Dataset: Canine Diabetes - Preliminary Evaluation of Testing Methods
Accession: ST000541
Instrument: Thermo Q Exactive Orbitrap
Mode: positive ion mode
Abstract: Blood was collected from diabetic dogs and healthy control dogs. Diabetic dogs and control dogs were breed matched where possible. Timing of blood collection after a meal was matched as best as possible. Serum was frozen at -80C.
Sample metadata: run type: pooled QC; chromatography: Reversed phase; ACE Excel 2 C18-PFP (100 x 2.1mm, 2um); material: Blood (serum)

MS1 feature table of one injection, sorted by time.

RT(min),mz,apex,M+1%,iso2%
7.85,244.154,8.2e5,15,-
7.85,155.070,5.0e5,10,-
7.85,156.102,9.3e5,10,-
7.85,143.070,1.4e6,8,-
7.85,125.060,7.1e5,8,-
7.85,437.235,5.3e5,19,-
7.85,129.536,5.0e5,-,-
7.85,141.546,5.0e5,-,-
7.85,243.133,4.7e5,9,-
7.85,161.080,4.6e5,9,-
7.85,240.053,4.1e5,9,-
7.85,415.253,4.1e5,22,-
7.86,161.557,7.1e5,15,-
7.86,267.119,2.8e5,14,-
7.88,218.174,4.8e5,12,-
7.88,114.091,3.3e5,-,-
7.88,155.106,5.8e5,-,-
7.88,180.070,1.3e6,14,-
7.88,173.117,9.6e5,9,-
7.88,190.143,2.8e5,-,-
7.89,89.507,1.0e6,-,-
7.89,208.039,7.9e5,6,-
7.89,379.202,5.4e5,43,-
7.89,158.047,4.7e5,14,-
7.89,199.073,3.5e5,20,-
7.89,255.087,2.5e5,22,-
7.90,167.052,8.8e5,13,-
7.90,248.148,1.6e6,12,-
7.90,185.023,4.1e5,6,-
7.90,140.068,2.2e6,5,-
7.90,276.180,1.1e6,14,-
7.90,177.091,5.3e5,12,-
7.91,155.551,1.7e6,14,-
7.91,176.065,1.0e6,17,-
7.91,79.018,4.2e5,-,-
7.91,167.059,4.0e5,18,-
7.91,164.557,3.7e5,17,-
7.92,245.185,1.8e6,13,-
7.93,268.153,1.8e6,16,2
7.93,259.038,3.4e5,12,-
